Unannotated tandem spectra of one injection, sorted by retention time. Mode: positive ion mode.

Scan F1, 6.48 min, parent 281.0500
VERY STRONG (>50%) at m/z 207.0420 263.2216.
STRONG (15-50%) at m/z 205.0711 206.0662.
MEDIUM (4-15%) at m/z 149.1274 150.0996 150.9065 223.1365 239.2222 245.1995.

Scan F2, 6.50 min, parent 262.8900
VERY STRONG (>50%) at m/z 132.0661 245.2972.
STRONG (15-50%) at m/z 217.1960.
MEDIUM (4-15%) at m/z 81.0044 130.1421 145.9283 148.9406 151.1887 165.0026 181.1305 189.1573 203.1621 204.1814 221.1759 244.2938.

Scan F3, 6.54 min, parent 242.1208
VERY STRONG (>50%) at m/z 224.1165.
STRONG (15-50%) at m/z 139.0382 182.1169 199.9865 225.2632.
MEDIUM (4-15%) at m/z 81.0279 86.1025 154.0804 160.2047 169.9665 183.0054 196.2137 206.2096 207.1346 217.9458.

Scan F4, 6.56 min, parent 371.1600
VERY STRONG (>50%) at m/z 268.2576 354.9871.
STRONG (15-50%) at m/z 259.2209 353.2635.
MEDIUM (4-15%) at m/z 128.9764 147.0778 177.0780 241.1739 313.1673 354.1864.

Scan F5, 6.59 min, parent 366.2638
VERY STRONG (>50%) at m/z 348.2246 349.2776.
STRONG (15-50%) at m/z 239.1142 275.2133 279.1916 306.1347 331.2994.
MEDIUM (4-15%) at m/z 111.1059 123.0367 159.0721 203.9953 264.1308 282.2025 292.1019 293.2727 294.1809 308.3028 309.2311 321.1503 324.1374 330.2185 338.2293.

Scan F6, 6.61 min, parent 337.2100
VERY STRONG (>50%) at m/z 319.2715.
STRONG (15-50%) at m/z 320.7784.
MEDIUM (4-15%) at m/z 109.0692 123.0432 151.0739 167.1093 178.9978 216.7564 225.2724 252.3177 263.1157 275.0763 277.2538 278.3090 279.1282 291.2442 295.1932 296.8011 301.2824.

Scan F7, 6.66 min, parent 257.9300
VERY STRONG (>50%) at m/z 240.1090 241.2413.
STRONG (15-50%) at m/z 183.0308 197.0052 212.0849 216.7848 230.2600.
MEDIUM (4-15%) at m/z 71.0792 107.1468 137.9690 158.1069 163.0524 168.1656 172.0263 181.2104 182.0190 185.9902 197.9668 200.7810 225.0559 232.9498 239.1346.

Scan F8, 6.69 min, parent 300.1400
VERY STRONG (>50%) at m/z 282.1559 283.2022.
STRONG (15-50%) at m/z 239.9587 241.2076 291.2805.
MEDIUM (4-15%) at m/z 100.0363 102.1180 115.0335 172.1344 179.0839 185.9973 201.8850 224.0418 225.8414.

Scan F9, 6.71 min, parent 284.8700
VERY STRONG (>50%) at m/z 267.2466.
STRONG (15-50%) at m/z 225.1243 229.0696 243.1458 268.1893.
MEDIUM (4-15%) at m/z 122.9337 167.0795 196.1564 202.9614 211.1626 211.9209 221.1709 223.0075 227.1653 228.1146 235.2302 239.2199 240.2092 241.2104 248.1907 249.1938 271.3192.

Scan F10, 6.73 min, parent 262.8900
VERY STRONG (>50%) at m/z 132.0636 245.1267.
STRONG (15-50%) at m/z 244.0880.
MEDIUM (4-15%) at m/z 104.9602 109.0960 115.9976 137.0227 149.0233 161.0582 165.0446 205.1261 217.1096 219.2297 221.1089 227.0500 246.0521.

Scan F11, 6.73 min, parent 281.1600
VERY STRONG (>50%) at m/z 149.0235 150.0269 151.0282.
STRONG (15-50%) at m/z 95.0855 97.1027 104.9926 144.0632 154.1030 263.1615 263.2378.
MEDIUM (4-15%) at m/z 109.8640 115.8784 163.1823 177.1130 212.9355 216.9248 234.1557 241.8977 263.7280.

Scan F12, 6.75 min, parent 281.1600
VERY STRONG (>50%) at m/z 206.0587 207.0314 263.1716.
STRONG (15-50%) at m/z 150.9477 205.0496.
MEDIUM (4-15%) at m/z 149.1104 150.0396 221.1667 225.1599 235.1750 239.1011 245.1334 246.2621.

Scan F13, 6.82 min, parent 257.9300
VERY STRONG (>50%) at m/z 241.1697.
STRONG (15-50%) at m/z 155.0969 198.1430 201.2289 213.1111 216.9959 226.0523 239.2128.
MEDIUM (4-15%) at m/z 136.9746 147.0380 159.0768 169.8247 176.0564 178.2040 179.0793 179.8797 187.9692 197.0926 211.2712 229.0714 234.2648 249.9162.

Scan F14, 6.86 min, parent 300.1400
VERY STRONG (>50%) at m/z 283.1063.
STRONG (15-50%) at m/z 240.7716 266.2943 282.0681.
MEDIUM (4-15%) at m/z 100.1123 134.1101 172.9666 200.0730 216.1376 235.1570 242.2812 264.2125 269.3311 272.0871 280.1622 283.9085 300.1414.

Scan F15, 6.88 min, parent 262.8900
VERY STRONG (>50%) at m/z 132.0459 245.1919.
MEDIUM (4-15%) at m/z 123.0655 135.1441 153.0985 163.1562 164.9541 203.1791 205.1066 227.2222 235.1985 244.0068 246.1404.

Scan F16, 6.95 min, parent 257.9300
VERY STRONG (>50%) at m/z 240.1800 240.9787.
STRONG (15-50%) at m/z 128.9710 183.0964 202.2591 212.0438 214.1896 216.9356 221.2716 229.9684.
MEDIUM (4-15%) at m/z 90.0174 109.0664 123.0963 133.0562 173.0991 175.1689 184.1851 188.7720 215.0784 216.1575 232.9152 234.0252.

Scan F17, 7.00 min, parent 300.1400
VERY STRONG (>50%) at m/z 283.1470.
STRONG (15-50%) at m/z 254.2474 257.9374 282.2603.
MEDIUM (4-15%) at m/z 151.9087 166.1659 198.2228 199.0101 220.8894 240.1283 241.2499 259.1360.

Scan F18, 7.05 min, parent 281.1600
VERY STRONG (>50%) at m/z 207.0794 263.1231.
STRONG (15-50%) at m/z 150.9845 204.9501 206.0035.
MEDIUM (4-15%) at m/z 122.9795 149.0187 150.0646 155.0309 181.1402 221.0375 235.1542 245.1170.

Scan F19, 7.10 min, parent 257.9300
VERY STRONG (>50%) at m/z 240.0888 241.1749.
STRONG (15-50%) at m/z 90.1140 183.0718 198.0158 198.9282 201.1573 230.1841 239.2030.
MEDIUM (4-15%) at m/z 69.0894 83.0022 95.9851 97.0751 123.1011 129.0589 156.9075 174.9631 187.1669 196.2419 205.1403 216.0816 223.1166.

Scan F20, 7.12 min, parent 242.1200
VERY STRONG (>50%) at m/z 199.9655 224.0040.
STRONG (15-50%) at m/z 182.0703 225.2267.
MEDIUM (4-15%) at m/z 97.1205 111.0787 153.9431 158.1001 160.1169 169.1254 196.1461 201.1955.

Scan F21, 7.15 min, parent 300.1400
VERY STRONG (>50%) at m/z 282.0555 283.1698.
STRONG (15-50%) at m/z 155.9425 168.0380 169.0162 222.9520 237.8952 240.1223 240.9382 245.0624 255.2146 258.9435 267.9701.
MEDIUM (4-15%) at m/z 158.9849 163.9318 176.0411 177.1923 205.0693 208.0944 225.9044 265.1441 272.2665.

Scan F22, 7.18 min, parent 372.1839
VERY STRONG (>50%) at m/z 372.1850.
WEAK (<4%) at m/z 177.1282 186.0587 329.8384 330.8465.

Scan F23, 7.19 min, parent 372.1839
VERY STRONG (>50%) at m/z 269.3062 354.1436 355.1747 356.0105.
STRONG (15-50%) at m/z 177.1818 295.0880 312.0537 313.1264 314.0760 326.9231 330.1168.
MEDIUM (4-15%) at m/z 129.0605 186.0948 190.1810 249.0566 260.1747 268.2783 284.2508 286.8249 309.1256 357.0489 363.2741.

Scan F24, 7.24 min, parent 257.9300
VERY STRONG (>50%) at m/z 240.1514 241.1632.
STRONG (15-50%) at m/z 147.1049 176.1244 195.2100 198.0904 215.0793 216.0533 216.9994 226.1063 229.1221 230.2018 239.1307.
MEDIUM (4-15%) at m/z 103.0878 117.1148 119.1181 138.0734 144.8189 149.0836 175.1717 204.1053 223.1271.

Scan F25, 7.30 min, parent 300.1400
VERY STRONG (>50%) at m/z 239.9475 282.1907 283.1877.
STRONG (15-50%) at m/z 176.2282 240.9700 272.0934.
MEDIUM (4-15%) at m/z 86.0790 132.9090 158.9154 185.0663 214.9644 226.2528 228.1623 254.0873 257.1726 269.7909.

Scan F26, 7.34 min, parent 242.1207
VERY STRONG (>50%) at m/z 224.1699.
STRONG (15-50%) at m/z 181.9084 198.1239 200.0567 225.1614.
MEDIUM (4-15%) at m/z 121.1447 124.0555 128.1414 139.0341 141.1444 142.0892 144.0265 145.0768 156.1071 184.0075 186.1759 195.1381 196.0439 212.2580 214.1586 223.1485.

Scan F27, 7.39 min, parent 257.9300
VERY STRONG (>50%) at m/z 241.1166.
STRONG (15-50%) at m/z 165.1087 171.9654 183.0828 215.8149 230.2101 240.1048.
MEDIUM (4-15%) at m/z 83.0434 128.0627 145.1707 151.0650 185.1913 188.1949 196.9273 198.1392 199.1177 201.1258 202.1177 209.0358 213.0159 214.7844 229.0449.

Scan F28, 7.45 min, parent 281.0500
VERY STRONG (>50%) at m/z 207.1448.
STRONG (15-50%) at m/z 151.0597 204.9397 206.1067.
MEDIUM (4-15%) at m/z 81.1056 111.1100 123.1541 150.0449 219.1544 221.1393 245.2820 246.2857 262.3315.

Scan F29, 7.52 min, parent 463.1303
VERY STRONG (>50%) at m/z 343.1313.
STRONG (15-50%) at m/z 142.9484 164.9209.
MEDIUM (4-15%) at m/z 108.0844 113.9805 136.9328 139.1312 258.1707 261.7987 268.9910 298.7992 306.8540 316.9041 319.8035 409.4852 444.3952.

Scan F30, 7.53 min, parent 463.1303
VERY STRONG (>50%) at m/z 445.2486.
STRONG (15-50%) at m/z 403.0451 405.0921 444.4520 446.1886 454.7968.
MEDIUM (4-15%) at m/z 164.9126 179.1489 323.1504 331.2150 333.2727 343.1407 364.9142 377.9958 383.1595 389.3072 400.8506 417.4615 418.9753 421.2114 422.1235 427.3167.

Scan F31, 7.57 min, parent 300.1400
VERY STRONG (>50%) at m/z 282.1823 283.0362.
STRONG (15-50%) at m/z 97.1250 124.0600 126.1690 141.0612 197.2014 240.9400 255.2728.
MEDIUM (4-15%) at m/z 163.0599 167.9997 186.0042 210.0170 214.9355 240.0346 244.2624 245.0130 254.3181 259.1165 265.1606 272.1309 284.1252.

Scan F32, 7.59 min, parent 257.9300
VERY STRONG (>50%) at m/z 240.0907.
STRONG (15-50%) at m/z 123.0164 127.0696 183.1388 198.1093 214.9551 230.0775 239.1352 241.1344.
MEDIUM (4-15%) at m/z 117.0706 126.0352 129.0059 157.0415 158.1088 168.9471 184.1834 199.0788 200.2211 201.2423 218.1979 222.0085 226.2339.

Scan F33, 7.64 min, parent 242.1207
VERY STRONG (>50%) at m/z 200.0104 224.0893 225.1488.
STRONG (15-50%) at m/z 81.0569 149.1165 184.0206 196.2192 214.1875 223.0713.
MEDIUM (4-15%) at m/z 116.0910 152.9653 166.1103 185.0779 194.0871 201.0499 207.0925 211.9892 220.7466.

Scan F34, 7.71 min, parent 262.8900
VERY STRONG (>50%) at m/z 132.0489 245.1998.
STRONG (15-50%) at m/z 219.1710.
MEDIUM (4-15%) at m/z 105.0226 109.0074 120.9709 123.1596 125.0390 146.0687 149.1114 161.1125 164.1310 165.0837 175.2042 189.0652 200.0051 201.1509 203.2283 217.2508 221.0754 221.9924 235.1432.

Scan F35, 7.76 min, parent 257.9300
VERY STRONG (>50%) at m/z 198.0880 240.1208 241.2594.
STRONG (15-50%) at m/z 137.0833 147.1178 160.9705 172.0702 179.1679 197.1379 201.1376 215.1062 217.1552 230.2790.
MEDIUM (4-15%) at m/z 85.0931 99.0468 141.9409 150.1179 153.0242 211.0789 226.2177 235.0118 238.7781.

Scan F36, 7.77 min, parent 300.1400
VERY STRONG (>50%) at m/z 283.2790.
STRONG (15-50%) at m/z 168.0709 196.0599 198.7930 200.1210 240.2775 243.3087 245.2754 250.2954 254.2218 258.2251 265.1837 272.2800 284.1028.
MEDIUM (4-15%) at m/z 92.9623 98.9314 106.0219 121.9745 255.1957 258.9378.

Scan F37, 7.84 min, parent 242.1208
VERY STRONG (>50%) at m/z 182.1101 224.1586 225.2139.
STRONG (15-50%) at m/z 139.9977 196.2169 199.9875.
MEDIUM (4-15%) at m/z 80.9938 109.1232 140.9492 151.0650 153.1511 154.1555 167.9102 169.2016 170.1706 172.1905 181.0822 184.2018 201.8657 206.8693 213.9783 228.1104.

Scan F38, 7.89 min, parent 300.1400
VERY STRONG (>50%) at m/z 239.9102 282.2485 283.2175.
STRONG (15-50%) at m/z 124.0512 144.1582 197.0016 208.0086 245.1815 254.2803 259.0175.
MEDIUM (4-15%) at m/z 81.0495 139.0252 166.0892 187.1263 204.1574 214.9348 215.9795 222.1347 234.0193 240.9391 244.2520 258.0878.

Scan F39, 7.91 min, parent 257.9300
VERY STRONG (>50%) at m/z 240.2785 241.0715.
STRONG (15-50%) at m/z 63.0625 90.0803 104.0773 142.8632 211.1301 216.1868.
MEDIUM (4-15%) at m/z 81.0593 109.1094 116.8748 123.0050 151.0183 159.0741 161.1911 170.1938 183.1713 186.0612 194.1016 213.2238 214.2533 226.1381.

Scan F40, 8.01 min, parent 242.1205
VERY STRONG (>50%) at m/z 224.0939 225.2301.
STRONG (15-50%) at m/z 182.1033 189.2126 200.0627 209.9691 214.8497.
MEDIUM (4-15%) at m/z 81.0874 95.0789 112.0156 129.9815 143.0379 154.0705 155.0313 165.1398 172.0430 178.0384 180.1175 183.1391 196.0606.

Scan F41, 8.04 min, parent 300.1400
VERY STRONG (>50%) at m/z 282.0925 283.1272.
STRONG (15-50%) at m/z 98.0749 195.1117 239.1606 240.1988 241.0294 254.2208.
MEDIUM (4-15%) at m/z 123.0140 152.1441 183.9296 194.1057 198.1427 212.1776 228.2503 245.1879 256.2321 258.1668 259.0036 265.1731 276.9551 281.2391.

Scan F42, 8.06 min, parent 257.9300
VERY STRONG (>50%) at m/z 240.2740 241.3040.
STRONG (15-50%) at m/z 137.0536 147.0720 174.0679 183.9645 197.0269 214.2462 216.1308 239.1416 248.0956.
MEDIUM (4-15%) at m/z 85.9860 96.9880 115.0258 139.1349 145.1291 153.1787 155.9890 165.1130 187.2216 201.1515 215.2640.

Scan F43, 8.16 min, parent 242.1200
VERY STRONG (>50%) at m/z 224.1700.
STRONG (15-50%) at m/z 81.0012 111.0513 181.1840 182.0587 196.1453 200.0802 206.1340 225.2775.
MEDIUM (4-15%) at m/z 123.1277 140.1874 144.0874 178.2182 183.0239 186.1018 196.9592 198.1556 207.1781 209.2621 211.1503 214.0437 214.9166.

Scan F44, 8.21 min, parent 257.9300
VERY STRONG (>50%) at m/z 198.1438 240.1225 241.1995.
STRONG (15-50%) at m/z 117.1359 139.8568 199.0601 216.1273 239.0339 242.2774 249.2296.
MEDIUM (4-15%) at m/z 98.0085 129.1105 137.1674 139.1547 147.1109 148.8656 171.1086 173.1361 186.1876 201.1858 204.2618 222.2652.

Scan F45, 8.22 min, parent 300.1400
VERY STRONG (>50%) at m/z 283.2611.
STRONG (15-50%) at m/z 201.1717 254.3008 258.1866 291.1308.
MEDIUM (4-15%) at m/z 107.0913 138.1238 141.8888 144.9280 151.0837 180.1470 200.1310 215.2527 237.1337 239.8734 259.0947 274.0198 277.0957.

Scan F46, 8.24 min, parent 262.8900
VERY STRONG (>50%) at m/z 132.0431 245.2184.
MEDIUM (4-15%) at m/z 105.0317 137.1189 149.1213 164.9234 175.1810 189.1019 244.2625.

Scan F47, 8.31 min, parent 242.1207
VERY STRONG (>50%) at m/z 182.0546 224.0863 225.1430.
STRONG (15-50%) at m/z 156.0846 181.0426 198.1122 200.0325 200.8662 215.0235 218.0889.
MEDIUM (4-15%) at m/z 95.1069 110.1420 129.0813 129.9178 135.0001 170.0011 184.1754 196.1606 197.1262 206.0945.

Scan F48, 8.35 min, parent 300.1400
VERY STRONG (>50%) at m/z 283.1699.
STRONG (15-50%) at m/z 184.1963.
MEDIUM (4-15%) at m/z 98.1074 120.0736 122.8448 129.0885 170.1738 177.8267 198.8576 200.0346 215.0870 230.1877 240.2509 241.1981 258.3036 259.1224 265.0851 279.1616 284.1721.

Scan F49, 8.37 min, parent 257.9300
VERY STRONG (>50%) at m/z 215.2336 241.1633.
STRONG (15-50%) at m/z 83.0794 104.0510 145.1592 156.1109 173.1997 186.0964 197.0375 200.0819 214.0952 216.0519 239.1844.
MEDIUM (4-15%) at m/z 90.0157 95.0120 129.1668 131.0098 160.1294 183.2125 201.8993 211.7547 223.1075.

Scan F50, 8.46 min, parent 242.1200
VERY STRONG (>50%) at m/z 200.0952 206.0548 207.2307 224.1575 225.1944.
STRONG (15-50%) at m/z 86.0111 106.1077 108.1136 111.1100 152.1399 156.1406 178.1524 184.1796 195.8296.
MEDIUM (4-15%) at m/z 82.0070 135.1480 143.0846 220.0148.

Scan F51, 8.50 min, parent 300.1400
VERY STRONG (>50%) at m/z 282.1774 283.3033.
STRONG (15-50%) at m/z 139.1104 240.2437 256.2084 272.2602.
MEDIUM (4-15%) at m/z 137.0455 149.1806 168.8615 199.0011 212.0221 226.2880 235.2700 240.9468 242.0135 243.1005 264.1557 268.1319.

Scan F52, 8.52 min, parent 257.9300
VERY STRONG (>50%) at m/z 240.1778 241.1173.
STRONG (15-50%) at m/z 128.9709 131.1387 159.1985 196.9880 198.0477 230.2143 239.2249.
MEDIUM (4-15%) at m/z 104.0862 111.0636 145.0683 158.0429 169.9210 183.2231 185.8202 198.8568 213.0845 215.0294 215.9998 217.1280 252.9815.

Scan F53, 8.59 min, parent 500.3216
VERY STRONG (>50%) at m/z 415.1689 440.1282 482.3627 483.3289.
STRONG (15-50%) at m/z 343.2495 436.9589 442.1677 447.2325.
MEDIUM (4-15%) at m/z 165.0612 227.1257 245.1436 305.3185 367.3166 387.1389 400.2966 407.1550 414.3786 416.0942 426.2226 443.4541 475.0215 481.7156.

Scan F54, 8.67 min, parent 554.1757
VERY STRONG (>50%) at m/z 371.0109 536.4459 537.4100.
STRONG (15-50%) at m/z 313.2357 469.0167 494.0604 496.2615 519.0605 535.3040.
MEDIUM (4-15%) at m/z 255.2478 285.2545 328.1423 340.2787 368.0866 448.3839 469.9285 481.5057 491.2328 508.3681 519.9559 523.6765 527.2620.

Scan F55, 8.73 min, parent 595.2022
VERY STRONG (>50%) at m/z 535.1725 576.6620 577.4458.
STRONG (15-50%) at m/z 338.9691 400.3434 405.3702 425.2928 459.1033 465.3113 497.0519 501.1163 507.2355 509.8731 521.2167 536.3168 537.1312 540.6351 556.8624 578.2995 586.3731.
MEDIUM (4-15%) at m/z 559.1450 572.2569.

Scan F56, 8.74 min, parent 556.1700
VERY STRONG (>50%) at m/z 538.5803 539.4734.
STRONG (15-50%) at m/z 371.2174 373.2128 537.6593 547.2474.
MEDIUM (4-15%) at m/z 263.9634 278.9930 372.3383 401.3708 471.1555 493.1410 494.1268 495.6683 496.8170 497.9362 498.7538 512.3452 521.4379 523.4389.

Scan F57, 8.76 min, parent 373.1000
VERY STRONG (>50%) at m/z 287.0073 357.0683.
STRONG (15-50%) at m/z 268.9965 285.0096.
MEDIUM (4-15%) at m/z 266.9991 268.0001 283.0476 283.2643 286.0101 301.0608.

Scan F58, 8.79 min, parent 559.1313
VERY STRONG (>50%) at m/z 541.3384 549.9319.
MEDIUM (4-15%) at m/z 459.4719 473.9243 499.1027 501.3878 540.5635 542.3259 550.9242.

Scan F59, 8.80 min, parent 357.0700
VERY STRONG (>50%) at m/z 265.3083 269.0239.
STRONG (15-50%) at m/z 266.8764 268.0642 287.0423 296.2765 339.1687.
MEDIUM (4-15%) at m/z 137.1682 148.8401 220.8466 270.0932 270.9707 283.2741 285.2978 286.2694 298.0627 340.0275 341.1007.

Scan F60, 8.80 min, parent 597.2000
VERY STRONG (>50%) at m/z 102.9870 104.0077 126.1349 132.0477 137.9848 164.9234 179.0734 311.8350 343.1299 357.1466 359.2281 396.1949 460.0047 551.1329.

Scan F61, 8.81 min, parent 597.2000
VERY STRONG (>50%) at m/z 372.2997 499.1152 512.9752 537.1898 539.1650 561.2891 578.6970 579.6450.
STRONG (15-50%) at m/z 284.1072 327.1901 371.2409 375.1598 387.2559 476.9702 511.6571 512.3412 535.0447 537.9485 553.0748 577.7968 580.3899 585.4271.

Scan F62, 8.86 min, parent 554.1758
VERY STRONG (>50%) at m/z 537.2687.
STRONG (15-50%) at m/z 255.1421 313.1698 468.9626 493.9137 494.9105 535.4399 536.3162.
MEDIUM (4-15%) at m/z 340.2600 357.1150 371.1104 467.0620 470.0035 490.8387 491.4457 492.4520 496.1496 509.5291 518.2066 519.2296 524.7726 545.9543.

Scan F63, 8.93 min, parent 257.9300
VERY STRONG (>50%) at m/z 239.1671 240.2956 241.1205.
STRONG (15-50%) at m/z 137.1613 158.1070 173.1045 197.0944 198.0589 215.0772 226.0226.
MEDIUM (4-15%) at m/z 114.0792 127.1023 128.9978 134.8989 165.1454 170.8774 195.1837 213.2030 217.1539 221.0857 223.1714 255.0313.

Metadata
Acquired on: LTQ Velos ETD
Study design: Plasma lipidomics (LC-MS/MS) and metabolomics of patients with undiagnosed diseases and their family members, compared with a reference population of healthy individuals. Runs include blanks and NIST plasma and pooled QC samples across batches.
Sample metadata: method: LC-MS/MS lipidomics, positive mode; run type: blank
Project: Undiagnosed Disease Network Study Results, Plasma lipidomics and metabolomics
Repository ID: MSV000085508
